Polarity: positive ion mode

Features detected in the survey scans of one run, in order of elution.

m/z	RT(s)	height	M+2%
159.970	5	1.7e1	-
137.964	5	7.1e0	-
111.985	5	7.1e0	-
171.141	5	3.0e0	-
146.939	6	7.3e0	-
145.938	7	3.1e1	-
186.957	8	3.6e1	-
118.948	9	1.0e1	-
115.970	9	7.1e0	-
236.945	11	1.1e1	-
186.961	11	3.6e1	-
184.992	12	9.1e0	-
106.999	12	4.7e0	-
274.855	12	4.1e0	-
139.964	13	1.4e1	-
241.892	13	1.9e1	-
158.001	13	8.9e0	-
139.994	13	6.1e0	-
111.018	13	6.1e0	-
101.966	13	4.1e0	-
139.972	14	1.1e1	-
195.908	14	7.1e0	-
145.965	15	1.6e1	-
158.007	15	1.1e1	-
149.038	15	5.1e0	-
100.509	16	6.1e0	-
303.892	17	1.2e1	-
126.950	17	4.0e0	-
297.095	17	8.1e0	-
145.934	18	3.6e1	-
100.932	18	4.6e0	-
140.963	21	1.1e1	-
129.958	21	5.1e0	-
258.892	21	2.0e1	-
135.949	22	1.9e1	-
163.099	22	3.8e0	-
102.012	22	6.1e0	-
128.028	22	3.0e0	-
139.992	23	1.0e1	-
163.946	23	1.5e1	-
158.002	23	1.4e1	-
139.022	23	5.1e0	-
139.029	24	4.1e0	-
179.075	24	4.1e0	-
274.886	24	4.1e0	-
139.965	25	1.3e1	-
281.050	26	5.1e0	-
195.932	26	4.1e0	-
304.901	26	3.7e0	-
135.952	27	9.1e0	-
101.971	27	4.1e0	-
186.964	28	3.5e1	-
156.968	28	9.9e0	-
163.942	28	1.0e1	-
301.874	29	3.0e0	-
159.963	29	1.1e1	-
111.969	29	3.8e0	-
184.993	30	1.0e1	-
143.961	31	3.6e1	-
145.934	31	2.6e1	-
118.955	31	6.1e0	-
153.946	31	4.1e0	-
128.034	31	3.0e0	-
140.966	32	8.3e0	-
130.010	32	6.1e0	-
139.024	32	4.1e0	-
118.955	33	6.1e0	-
129.951	33	3.0e0	-
145.939	34	3.4e1	-
158.003	34	1.0e1	-
135.945	35	1.6e1	-
142.969	35	1.1e1	-
114.969	36	1.6e1	-
154.968	37	9.1e0	-
140.973	37	8.1e0	-
115.967	37	8.1e0	-
118.942	38	1.3e1	-
125.966	38	7.1e0	-
112.115	41	6.1e0	-
302.898	42	3.3e1	-
647.825	42	2.0e1	-
151.955	42	1.2e1	-
484.858	43	3.8e1	-
477.783	43	2.4e1	-
297.949	43	2.0e1	-
468.912	43	1.6e1	-
770.831	43	1.0e1	-
130.021	43	4.5e1	-
257.939	43	3.7e1	-
105.009	43	2.9e1	-
871.827	43	2.7e1	-
713.791	43	2.7e1	-
899.796	43	2.6e1	-
400.828	43	2.1e1	-
123.045	44	4.6e1	-
615.870	44	4.6e1	-
245.874	44	4.5e1	-
483.864	44	3.9e1	-
498.908	44	3.8e1	-
115.991	44	2.3e1	-
470.915	44	2.0e1	-
789.786	44	1.8e1	-
331.856	44	4.0e1	-
524.848	52	2.4e1	-
532.803	52	1.9e1	-
159.055	53	3.4e1	-
177.066	55	2.8e1	-
360.153	56	2.5e1	-
337.090	56	3.8e1	-
712.708	56	3.7e1	-
645.168	56	3.6e1	-
306.137	56	3.2e1	-
115.042	56	2.8e1	-
189.045	56	2.5e1	-
673.177	57	4.5e1	-
542.130	57	2.7e1	-
120.071	57	2.3e1	-
475.186	57	1.6e1	-
1203.223	58	1.9e1	-
805.191	59	3.0e1	-
455.018	59	2.5e1	-
369.913	60	1.3e1	-
843.131	60	2.2e1	-
565.069	61	2.1e1	-
116.074	61	1.5e1	-
890.050	61	1.1e1	-
495.023	61	4.2e1	-
325.122	61	2.1e1	-
494.011	61	2.0e1	-
777.133	61	1.9e1	-
305.140	61	1.8e1	-
115.044	61	1.5e1	-
113.964	62	1.5e1	-
361.937	62	1.3e1	-
247.047	62	4.6e1	-
463.064	62	1.9e1	-
775.134	63	2.5e1	-
433.030	63	2.0e1	-
585.116	63	1.7e1	-
397.051	63	2.8e1	-
603.093	63	2.0e1	-
280.949	64	3.0e1	-
127.043	64	2.5e1	-
738.150	65	2.8e1	-
115.038	65	1.5e1	-
533.056	65	1.4e1	-
157.014	65	2.9e1	-
244.987	65	2.0e1	-
245.994	65	5.4e0	-
143.039	66	3.1e1	-
384.076	66	1.3e1	-
130.052	66	3.5e1	-
295.009	66	6.1e0	-
169.019	67	4.5e1	-
391.962	67	1.8e1	-
113.025	67	1.5e1	-
368.015	67	1.3e1	-
229.979	67	1.2e1	-
314.996	67	1.2e1	-
322.971	68	2.9e1	-
205.957	68	2.7e1	-
118.089	69	3.3e1	-
147.078	69	2.1e1	-
275.991	69	3.9e1	-
231.977	69	2.0e1	-
139.038	69	1.2e1	-
177.960	70	7.6e0	-
460.200	70	7.1e0	-
102.053	70	7.1e0	-
161.047	70	6.5e0	-
131.050	70	4.1e0	-
189.044	70	1.6e1	-
604.081	70	3.0e0	-
363.002	71	3.0e1	-
219.100	71	6.1e0	-
175.126	71	4.1e0	-
543.142	71	4.3e1	-
169.017	71	2.4e1	-
460.200	71	7.1e0	-
111.037	71	4.9e0	-
408.008	73	5.1e0	-
113.966	74	2.3e1	-
487.049	74	6.1e0	-
102.057	74	1.0e1	-
281.068	74	7.1e0	-
123.046	74	4.1e0	-
119.092	75	5.1e0	-
150.082	75	5.1e0	-
141.962	75	3.7e1	-
115.041	75	1.9e1	-
143.960	75	1.5e1	-
143.032	76	1.2e1	-
407.005	77	1.4e1	-
424.033	77	5.1e0	-
514.138	78	3.4e1	-
346.979	78	1.2e1	-
460.211	78	2.9e1	-
273.987	78	1.6e1	-
152.062	79	3.6e1	-
101.024	79	2.1e1	-
